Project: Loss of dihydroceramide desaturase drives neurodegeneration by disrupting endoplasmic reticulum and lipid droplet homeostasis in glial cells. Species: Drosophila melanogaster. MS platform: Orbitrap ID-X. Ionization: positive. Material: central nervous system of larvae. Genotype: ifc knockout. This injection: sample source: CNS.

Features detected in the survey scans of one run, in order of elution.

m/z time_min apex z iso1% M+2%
602.443 8.30 5.6e4 - - -
1140.819 8.36 4.8e4 1 77 32
519.139 8.36 4.5e4 1 42 -
579.427 8.36 2.3e5 2 59 -
355.070 8.36 1.8e5 1 25 17
372.101 8.36 9.6e4 1 15 13
537.150 8.36 7.7e4 1 42 27
616.385 8.38 4.4e4 - - -
253.239 8.40 7.9e4 - - -
456.405 8.40 6.3e4 1 31 -
616.050 8.41 4.8e4 1 35 -
838.552 8.44 5.0e4 1 59 -
557.413 8.45 2.2e5 2 58 -
1096.792 8.45 7.3e4 1 62 21
839.054 8.46 4.7e4 2 63 -
225.207 8.47 1.5e5 - - -
535.400 8.54 2.0e5 2 57 -
598.489 8.54 4.4e4 1 30 -
1052.766 8.55 8.5e4 1 60 -
517.367 8.55 6.2e4 1 42 -
816.539 8.56 7.5e4 2 98 -
1008.740 8.64 1.0e5 1 57 21
484.436 8.64 2.0e5 1 31 6
513.387 8.64 1.7e5 2 47 -
794.526 8.67 1.1e5 2 100 -
430.364 8.71 9.7e4 1 24 -
228.196 8.71 1.3e5 1 15 -
473.431 8.71 1.2e5 1 33 -
244.191 8.71 5.2e4 - - -
487.447 8.71 4.7e4 1 34 -
226.180 8.71 4.4e4 - - -
491.374 8.73 1.1e5 2 61 -
964.714 8.74 1.4e5 1 49 17
772.513 8.77 1.5e5 2 89 -
592.461 8.82 4.5e4 1 36 -
469.361 8.82 7.1e4 2 43 -
634.508 8.82 4.4e4 1 40 -
920.688 8.84 1.5e5 1 54 -
547.403 8.84 8.1e4 1 36 -
750.500 8.90 2.2e5 2 91 -
636.424 8.91 2.0e5 1 34 9
543.383 8.92 1.8e5 1 30 -
413.320 8.92 7.5e4 1 31 -
588.441 8.92 6.6e4 1 40 -
876.662 8.93 1.5e5 1 49 -
421.195 8.98 1.5e5 1 26 -
728.487 9.02 2.9e5 2 82 -
832.636 9.05 1.6e5 1 49 13
547.403 9.08 5.1e4 1 38 -
1394.913 9.14 4.8e4 1 79 41
788.609 9.17 1.4e5 1 42 15
450.379 9.17 9.0e4 1 29 -
341.305 9.17 5.9e4 1 24 -
433.352 9.17 4.5e4 - - -
415.342 9.17 2.5e5 1 25 3
455.334 9.18 1.5e5 - - -
682.363 9.23 2.1e5 1 43 -
654.332 9.23 1.3e5 1 39 10
724.410 9.23 1.3e5 1 38 12
738.426 9.23 1.2e5 1 43 11
1350.887 9.27 7.9e4 1 80 40
445.120 9.28 1.4e5 1 29 23
744.583 9.28 1.2e5 1 41 12
494.173 9.28 4.9e4 1 32 -
253.239 9.32 6.0e4 - - -
225.207 9.35 1.7e5 1 17 -
512.395 9.36 5.6e4 1 33 -
434.846 9.36 1.5e5 - - -
282.906 9.37 5.1e4 - - -
836.755 9.37 4.9e4 - - -
255.945 9.38 1.3e5 - - -
304.888 9.38 4.5e4 - - -
547.403 9.39 8.5e4 1 33 -
277.927 9.40 5.4e4 - - -
1306.860 9.40 1.2e5 1 73 39
592.461 9.40 6.6e4 1 47 -
700.557 9.41 1.1e5 1 44 -
698.340 9.43 7.0e4 1 38 -
740.387 9.44 4.8e4 1 51 -
1262.834 9.55 1.7e5 1 69 31
656.531 9.55 8.5e4 1 41 -
813.573 9.56 4.6e4 - - -
462.845 9.57 8.2e4 - - -
421.195 9.58 9.4e4 1 33 -
990.736 9.59 6.3e4 - - -
814.075 9.59 4.6e4 2 49 -
592.461 9.60 8.3e4 1 39 -
412.864 9.61 2.1e5 - - -
616.827 9.61 1.9e5 - - -
547.403 9.61 1.0e5 1 33 -
660.791 9.61 4.6e4 - - -
531.351 9.61 4.6e4 - - -
461.273 9.61 4.5e4 - - -
638.809 9.61 9.8e4 - - -
815.136 9.62 4.9e4 - - -
573.226 9.63 1.9e5 1 27 -
788.678 9.63 4.6e4 1 56 -
742.637 9.64 1.3e5 1 48 -
443.268 9.64 1.2e5 1 28 -
739.606 9.64 6.7e4 1 52 -
786.774 9.65 1.2e5 - - -
747.592 9.65 1.1e5 1 50 13
791.560 9.65 7.8e4 2 74 -
381.298 9.65 5.6e4 - - -
404.373 9.65 5.3e4 1 31 -
769.648 9.65 5.0e4 - - -
769.671 9.65 1.6e5 - - -
632.792 9.65 1.1e5 - - -
359.316 9.65 5.4e4 - - -
595.208 9.66 1.8e5 1 25 -
341.305 9.66 1.7e5 - - -
830.738 9.66 6.7e4 - - -
545.387 9.66 6.4e4 1 28 -
610.810 9.67 1.6e5 - - -
590.445 9.67 5.5e4 1 37 -
594.845 9.67 3.5e5 - - -
792.791 9.67 1.4e5 - - -
1006.702 9.67 5.8e4 - - -
852.720 9.67 4.5e4 - - -
619.926 9.68 5.3e4 - - -
1218.808 9.69 2.5e5 1 66 28
808.756 9.69 9.5e4 - - -
612.504 9.69 6.6e4 1 36 -
534.436 9.69 5.4e4 - - -
814.773 9.71 8.0e4 - - -
769.547 9.74 1.1e5 2 93 -
458.420 9.75 6.6e4 1 32 -
614.387 9.77 6.2e4 - - -
656.434 9.79 1.1e5 1 44 -
747.534 9.81 1.7e5 2 83 -
253.239 9.81 8.1e4 1 16 -
282.906 9.81 5.0e4 - - -
654.774 9.82 7.3e4 - - -
568.478 9.84 4.8e4 1 32 -
1174.781 9.86 2.8e5 1 67 29
547.403 9.86 5.3e4 1 30 -
456.828 9.88 6.5e4 - - -
725.521 9.89 2.4e5 2 71 -
277.927 9.91 4.5e4 - - -
440.863 9.94 2.0e5 - - -
242.917 9.94 1.4e5 - - -
703.508 9.95 3.1e5 2 72 -
225.207 9.95 1.9e5 1 14 -
531.351 9.95 4.4e4 - - -
534.436 9.96 7.9e4 1 29 -
793.154 9.97 1.0e5 1 29 -
596.212 9.97 6.3e4 - - -
769.671 9.97 1.6e5 - - -
787.682 9.97 1.6e5 - - -
601.225 9.97 1.3e5 1 27 -
404.373 9.97 1.3e5 1 21 -
579.243 9.98 4.5e4 - - -
511.360 9.99 1.1e5 1 27 -
784.666 9.99 6.4e4 - - -
1130.755 10.00 3.0e5 1 71 26
574.395 10.00 2.4e5 2 60 -
210.134 10.00 1.9e5 1 11 -
962.738 10.00 8.5e4 - - -
1138.701 10.00 6.6e4 - - -
954.520 10.00 4.6e4 - - -
1298.699 10.01 4.6e4 - - -
931.534 10.02 3.4e5 1 51 14
770.650 10.02 2.6e5 1 23 -
198.953 10.02 9.4e4 - - -
396.887 10.02 5.5e4 - - -
803.583 10.02 5.0e4 - - -
782.579 10.02 4.6e4 - - -
741.640 10.02 2.3e5 - - -
749.598 10.02 2.2e5 - - -
764.606 10.02 2.2e5 - - -
763.566 10.02 2.1e5 1 44 12
759.650 10.02 1.7e5 - - -
574.230 10.02 1.4e5 - - -
408.893 10.02 1.1e5 - - -
736.597 10.02 1.0e5 2 114 -
818.566 10.02 9.1e4 - - -
780.191 10.02 6.6e4 1 64 39
762.569 10.02 5.0e4 - - -
902.808 10.03 1.8e5 - - -
402.339 10.03 1.2e5 - - -
557.249 10.03 1.1e5 1 32 19
880.827 10.03 1.1e5 - - -
1116.719 10.03 8.5e4 - - -
550.869 10.03 8.3e4 - - -
460.258 10.03 7.4e4 1 24 -
374.905 10.03 7.3e4 - - -
407.294 10.03 5.1e4 - - -
1276.717 10.03 4.8e4 - - -
285.279 10.03 4.6e4 - - -
791.547 10.03 4.6e4 1 49 -
802.739 10.03 4.4e4 - - -
376.342 10.04 3.5e5 1 22 -
528.899 10.04 3.1e5 - - -
397.271 10.04 1.5e5 1 26 -
749.190 10.04 1.0e5 - - -
572.851 10.04 4.7e4 - - -
764.792 10.04 2.2e5 - - -
557.443 10.04 2.1e5 2 72 -
431.909 10.04 9.3e4 - - -
918.774 10.04 9.1e4 - - -
